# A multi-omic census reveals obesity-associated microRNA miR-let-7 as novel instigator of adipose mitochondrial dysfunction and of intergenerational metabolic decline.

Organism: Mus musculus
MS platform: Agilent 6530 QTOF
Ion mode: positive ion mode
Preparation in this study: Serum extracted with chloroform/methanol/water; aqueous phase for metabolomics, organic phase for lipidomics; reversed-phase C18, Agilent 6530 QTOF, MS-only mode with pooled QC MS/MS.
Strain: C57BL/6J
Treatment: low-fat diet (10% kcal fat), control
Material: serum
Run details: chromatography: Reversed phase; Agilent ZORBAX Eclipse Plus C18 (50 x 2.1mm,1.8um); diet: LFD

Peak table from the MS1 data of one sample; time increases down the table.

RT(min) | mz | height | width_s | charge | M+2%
1.95 | 158.081 | 1.3e3 | 2 | - | -
1.95 | 61.038 | 9.4e2 | 3 | - | -
1.95 | 221.024 | 9.2e2 | 4 | - | -
1.95 | 179.993 | 8.4e2 | 3 | - | -
1.96 | 274.094 | 9.4e2 | 4 | - | -
1.96 | 391.196 | 9.2e2 | 2 | - | -
1.96 | 203.053 | 2.8e3 | 3 | - | -
1.96 | 175.116 | 1.3e3 | 3 | - | -
1.96 | 274.098 | 8.6e2 | 3 | - | -
1.96 | 391.202 | 7.5e2 | 3 | - | -
1.97 | 353.093 | 1.7e3 | 3 | 1 | -
1.97 | 363.122 | 9.6e2 | 2 | - | -
1.97 | 306.112 | 7.6e2 | 2 | - | -
1.97 | 448.211 | 1.9e3 | 3 | - | -
1.97 | 418.249 | 1.8e3 | 3 | - | -
1.97 | 366.131 | 1.5e3 | 4 | - | -
1.97 | 301.144 | 1.4e3 | 3 | - | -
1.97 | 470.192 | 1.3e3 | 2 | - | -
1.97 | 175.118 | 1.1e3 | 6 | - | -
1.98 | 176.066 | 3.7e3 | 5 | - | -
1.98 | 432.238 | 2.2e3 | 3 | - | -
1.98 | 317.119 | 1.2e3 | 3 | - | -
1.98 | 342.169 | 7.5e2 | 3 | - | -
1.99 | 139.966 | 7.0e2 | 2 | - | -
1.99 | 232.026 | 2.3e3 | 5 | - | -
1.99 | 182.083 | 2.1e3 | 3 | - | -
1.99 | 216.051 | 1.8e3 | 5 | - | -
1.99 | 435.086 | 6.7e2 | 2 | - | -
2.00 | 413.105 | 9.7e2 | 2 | - | -
2.00 | 142.954 | 7.2e2 | 3 | - | -
2.00 | 267.042 | 7.1e2 | 2 | - | -
2.00 | 404.139 | 6.9e2 | 4 | - | -
2.00 | 251.064 | 2.9e3 | 2 | - | -
2.00 | 193.095 | 1.1e3 | 3 | - | -
2.00 | 364.128 | 9.2e2 | 4 | - | -
2.01 | 167.013 | 9.4e2 | 7 | - | -
2.01 | 99.044 | 1.7e3 | 2 | - | -
2.01 | 117.055 | 1.4e3 | 3 | - | -
2.01 | 387.043 | 6.9e2 | 3 | - | -
2.02 | 113.036 | 2.7e3 | 3 | - | -
2.02 | 230.029 | 6.7e2 | 4 | - | -
2.02 | 142.958 | 8.1e2 | 3 | - | -
2.03 | 428.077 | 3.0e3 | 3 | 1 | -
2.03 | 182.080 | 1.8e3 | 2 | - | -
2.03 | 127.041 | 9.5e2 | 4 | - | -
2.04 | 314.132 | 1.3e3 | 4 | - | -
2.04 | 263.076 | 8.9e2 | 7 | - | -
2.04 | 296.160 | 8.3e2 | 5 | - | -
2.04 | 195.994 | 6.7e2 | 9 | - | -
2.04 | 316.137 | 3.0e3 | 5 | - | -
2.04 | 158.963 | 2.1e3 | 5 | - | -
2.04 | 130.045 | 1.0e3 | 5 | - | -
2.04 | 61.039 | 8.4e2 | 5 | - | -
2.05 | 110.010 | 1.2e3 | 6 | - | -
2.05 | 174.124 | 1.0e3 | 3 | - | -
2.05 | 194.116 | 7.3e2 | 2 | - | -
2.05 | 151.038 | 7.2e2 | 3 | - | -
2.05 | 223.069 | 1.9e3 | 3 | - | -
2.05 | 175.121 | 7.3e2 | 2 | - | -
2.05 | 234.133 | 6.9e2 | 3 | - | -
2.06 | 174.120 | 1.1e3 | 2 | - | -
2.06 | 184.983 | 8.0e2 | 7 | - | -
2.06 | 119.090 | 7.4e2 | 3 | - | -
2.06 | 186.073 | 1.4e3 | 5 | - | -
2.06 | 182.082 | 1.3e3 | 11 | - | -
2.06 | 196.096 | 9.2e2 | 4 | - | -
2.06 | 180.991 | 7.7e2 | 6 | - | -
2.07 | 174.955 | 1.2e3 | 12 | - | -
2.07 | 241.151 | 8.2e2 | 4 | - | -
2.08 | 130.049 | 8.0e2 | 3 | - | -
2.09 | 335.026 | 1.8e3 | 3 | - | -
2.09 | 329.008 | 1.7e3 | 3 | - | -
2.09 | 113.964 | 1.5e3 | 9 | - | -
2.09 | 189.011 | 1.1e3 | 7 | - | -
2.09 | 203.974 | 8.7e2 | 2 | - | -
2.09 | 273.154 | 7.3e2 | 5 | - | -
2.09 | 92.517 | 7.1e2 | 5 | - | -
2.09 | 221.024 | 6.9e2 | 2 | - | -
2.09 | 127.038 | 2.9e3 | 3 | - | -
2.09 | 200.000 | 2.9e3 | 4 | - | -
2.09 | 149.018 | 2.8e3 | 4 | - | -
2.09 | 185.042 | 2.0e3 | 3 | - | -
2.09 | 298.072 | 1.9e3 | 4 | - | -
2.09 | 274.129 | 1.7e3 | 3 | - | -
2.09 | 59.051 | 1.4e3 | 3 | - | -
2.09 | 320.052 | 1.4e3 | 3 | - | -
2.09 | 445.081 | 1.2e3 | 2 | - | -
2.09 | 144.061 | 7.7e2 | 7 | - | -
2.09 | 85.029 | 7.2e2 | 5 | - | -
2.10 | 87.044 | 4.0e3 | 3 | - | -
2.10 | 233.061 | 3.6e3 | 3 | - | -
2.10 | 313.042 | 3.0e3 | 4 | - | -
2.10 | 241.027 | 1.9e3 | 4 | - | -
2.10 | 247.050 | 1.4e3 | 3 | - | -
2.10 | 216.048 | 1.2e3 | 4 | - | -
2.10 | 105.055 | 1.5e3 | 2 | - | -
2.10 | 225.001 | 1.1e3 | 5 | - | -
2.10 | 198.001 | 8.8e2 | 9 | - | -
2.10 | 163.059 | 8.3e2 | 3 | - | -
2.11 | 322.054 | 1.6e3 | 2 | - | -
2.11 | 188.050 | 1.0e3 | 4 | - | -
2.11 | 311.049 | 1.2e3 | 3 | - | -
2.12 | 306.082 | 4.1e3 | 3 | - | -
2.12 | 153.065 | 3.4e3 | 3 | - | -
2.12 | 219.040 | 7.0e2 | 3 | - | -
2.12 | 187.057 | 6.9e2 | 2 | - | -
2.12 | 289.069 | 1.4e3 | 3 | - | -
2.12 | 89.007 | 6.9e2 | 1 | - | -
2.12 | 183.984 | 6.8e2 | 5 | - | -
2.13 | 147.077 | 8.8e2 | 4 | - | -
2.13 | 151.035 | 7.6e2 | 8 | - | -
2.13 | 243.095 | 3.8e3 | 3 | 1 | -
2.13 | 574.162 | 7.7e2 | 2 | - | -
2.13 | 443.125 | 7.1e2 | 3 | - | -
2.14 | 130.047 | 1.0e3 | 3 | - | -
2.14 | 263.074 | 9.5e2 | 5 | - | -
2.14 | 147.110 | 6.7e2 | 9 | - | -
2.15 | 116.070 | 1.2e3 | 6 | - | -
2.15 | 110.014 | 1.0e3 | 7 | - | -
2.15 | 216.042 | 8.2e2 | 1 | - | -
2.15 | 404.130 | 1.6e3 | 3 | - | -
2.15 | 130.966 | 7.7e2 | 16 | - | -
2.15 | 367.150 | 7.2e2 | 3 | - | -
2.15 | 207.986 | 6.7e2 | 5 | - | -
2.16 | 389.130 | 8.9e2 | 3 | - | -
2.16 | 404.126 | 2.1e3 | 4 | - | -
2.16 | 408.149 | 1.9e3 | 4 | - | -
2.16 | 162.112 | 1.1e3 | 7 | - | -
2.17 | 101.079 | 8.7e2 | 23 | - | -
2.17 | 293.072 | 6.9e2 | 2 | - | -
2.17 | 124.087 | 1.1e3 | 7 | - | -
2.17 | 186.071 | 1.0e3 | 5 | - | -
2.17 | 128.068 | 7.4e2 | 12 | - | -
2.18 | 268.104 | 1.1e3 | 5 | - | -
2.18 | 234.133 | 1.5e3 | 3 | - | -
2.18 | 183.987 | 7.3e2 | 6 | - | -
2.19 | 159.966 | 8.7e2 | 11 | - | -
2.20 | 224.128 | 1.3e3 | 28 | - | -
2.20 | 164.075 | 4.0e3 | 3 | - | -
2.20 | 136.051 | 2.9e3 | 15 | - | -
2.21 | 130.045 | 1.2e3 | 4 | - | -
2.21 | 154.968 | 1.1e3 | 5 | - | -
2.21 | 959.964 | 7.7e2 | 17 | - | -
2.21 | 147.053 | 1.9e3 | 3 | - | -
2.21 | 203.051 | 1.8e3 | 5 | - | -
2.21 | 178.122 | 1.1e3 | 12 | - | -
2.21 | 194.116 | 1.1e3 | 9 | - | -
2.21 | 142.964 | 8.4e2 | 4 | - | -
2.22 | 326.085 | 1.6e3 | 2 | - | -
2.22 | 162.111 | 9.7e2 | 8 | - | -
2.22 | 180.988 | 7.7e2 | 6 | - | -
2.22 | 441.297 | 6.7e2 | 3 | - | -
2.23 | 153.066 | 2.4e3 | 3 | - | -
2.23 | 188.050 | 1.3e3 | 3 | - | -
2.23 | 199.997 | 1.1e3 | 5 | - | -
2.23 | 184.986 | 8.7e2 | 6 | - | -
2.24 | 189.006 | 9.4e2 | 3 | - | -
2.24 | 69.033 | 7.1e2 | 4 | - | -
2.25 | 149.019 | 1.9e3 | 4 | - | -
2.25 | 216.044 | 1.3e3 | 2 | - | -
2.25 | 144.061 | 1.1e3 | 3 | - | -
2.25 | 61.038 | 9.1e2 | 17 | - | -
2.25 | 241.024 | 7.4e2 | 4 | - | -
2.25 | 102.126 | 6.7e2 | 4 | - | -
2.25 | 159.066 | 1.5e3 | 2 | - | -
2.25 | 168.062 | 6.6e2 | 3 | - | -
2.26 | 240.120 | 1.8e3 | 2 | - | -
2.26 | 132.195 | 1.0e3 | 2 | - | -
2.26 | 147.075 | 9.8e2 | 9 | - | -
2.26 | 154.972 | 1.1e3 | 4 | - | -
2.26 | 128.066 | 7.8e2 | 2 | - | -
2.27 | 222.081 | 3.6e3 | 3 | 1 | -
2.27 | 85.028 | 8.6e2 | 7 | - | -
2.27 | 140.962 | 8.5e2 | 12 | - | -
2.28 | 85.030 | 1.1e3 | 4 | - | -
2.28 | 156.049 | 7.2e2 | 2 | - | -
2.28 | 109.075 | 8.4e2 | 7 | - | -
2.29 | 131.930 | 1.3e3 | 35 | - | -
2.29 | 195.995 | 1.3e3 | 4 | - | -
2.29 | 158.999 | 1.1e3 | 4 | - | -
2.29 | 263.074 | 9.2e2 | 5 | - | -
2.29 | 142.054 | 7.1e2 | 2 | - | -
2.30 | 263.078 | 9.2e2 | 5 | - | -
2.30 | 184.984 | 8.3e2 | 9 | - | -
2.30 | 117.091 | 7.9e2 | 2 | - | -
2.31 | 178.123 | 1.3e3 | 23 | - | -
2.31 | 203.055 | 1.2e3 | 2 | - | -
2.31 | 207.985 | 9.5e2 | 7 | - | -
2.31 | 158.962 | 3.1e3 | 17 | - | -
2.31 | 135.101 | 2.0e3 | 3 | - | -
2.31 | 136.052 | 1.6e3 | 3 | - | -
2.32 | 157.082 | 1.2e3 | 3 | - | -
2.32 | 181.990 | 8.3e2 | 3 | - | -
2.32 | 103.038 | 7.8e2 | 2 | - | -
2.32 | 142.962 | 1.1e3 | 3 | - | -
2.33 | 117.089 | 1.3e3 | 2 | - | -
2.33 | 116.072 | 7.8e2 | 12 | - | -
2.33 | 174.033 | 7.0e2 | 4 | - | -
2.33 | 257.969 | 6.9e2 | 13 | - | -
2.33 | 370.158 | 2.6e3 | 3 | 1 | -
